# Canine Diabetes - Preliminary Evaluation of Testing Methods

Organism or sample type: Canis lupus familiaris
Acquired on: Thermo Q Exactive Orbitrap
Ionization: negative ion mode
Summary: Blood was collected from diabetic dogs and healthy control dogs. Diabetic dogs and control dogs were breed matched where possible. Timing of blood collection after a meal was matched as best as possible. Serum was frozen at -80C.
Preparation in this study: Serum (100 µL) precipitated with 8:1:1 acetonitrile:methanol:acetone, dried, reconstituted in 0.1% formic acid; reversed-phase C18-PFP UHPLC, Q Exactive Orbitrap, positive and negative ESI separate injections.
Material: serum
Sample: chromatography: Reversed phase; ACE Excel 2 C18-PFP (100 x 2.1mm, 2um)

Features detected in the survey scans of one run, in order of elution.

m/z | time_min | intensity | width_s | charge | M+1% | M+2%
368.8712 | 0.66 | 3.6e5 | 1 | - | - | -
234.8591 | 0.66 | 2.1e5 | 1 | - | - | -
284.8456 | 0.66 | 1.9e5 | 1 | - | - | -
236.8565 | 0.66 | 1.4e5 | 1 | - | - | -
226.8873 | 0.66 | 1.4e5 | 1 | - | - | -
222.9063 | 0.66 | 8.4e4 | 1 | - | - | -
542.7479 | 0.67 | 6.4e5 | 1 | - | - | -
484.7890 | 0.67 | 6.1e5 | 1 | - | - | -
538.7542 | 0.67 | 6.0e5 | 1 | - | - | -
658.6652 | 0.67 | 5.2e5 | 1 | - | - | -
666.6979 | 0.67 | 4.7e5 | 1 | - | - | -
656.6693 | 0.67 | 4.6e5 | 1 | - | - | -
426.8301 | 0.67 | 4.2e5 | 1 | - | - | -
596.7141 | 0.67 | 3.7e5 | 1 | - | - | -
668.6953 | 0.67 | 3.4e5 | 1 | - | - | -
602.7030 | 0.67 | 2.9e5 | 1 | - | - | -
544.7447 | 0.67 | 1.7e5 | 1 | - | - | -
718.6204 | 0.67 | 1.6e5 | 1 | - | - | -
314.8604 | 0.67 | 1.5e5 | 1 | - | - | -
418.7991 | 0.67 | 1.4e5 | 2 | - | - | -
774.5839 | 0.67 | 1.3e5 | 1 | - | - | -
644.6383 | 0.67 | 1.1e5 | 2 | - | - | -
592.6747 | 0.67 | 4.7e5 | 2 | - | - | -
528.7255 | 0.67 | 4.4e5 | 3 | - | - | -
476.7572 | 0.67 | 3.0e5 | 2 | - | - | -
586.6852 | 0.67 | 2.9e5 | 2 | - | - | -
534.7158 | 0.67 | 2.9e5 | 2 | - | - | -
292.8521 | 0.67 | 2.9e5 | 3 | - | - | -
716.6246 | 0.67 | 2.8e5 | 1 | - | - | -
714.6284 | 0.67 | 2.4e5 | 1 | - | - | -
618.6589 | 0.67 | 1.3e5 | 1 | - | - | -
524.6867 | 0.68 | 6.3e5 | 3 | - | - | -
648.6374 | 0.68 | 4.6e5 | 2 | - | - | -
646.6413 | 0.68 | 4.2e5 | 2 | 1 | 29 | -
350.8111 | 0.68 | 3.9e5 | 3 | - | - | -
636.6127 | 0.68 | 3.8e5 | 2 | - | - | -
650.6356 | 0.68 | 2.7e5 | 2 | - | - | -
824.5108 | 0.68 | 2.6e5 | 2 | - | - | -
706.5980 | 0.68 | 2.3e5 | 2 | - | - | -
599.6000 | 0.68 | 2.2e5 | 2 | - | - | -
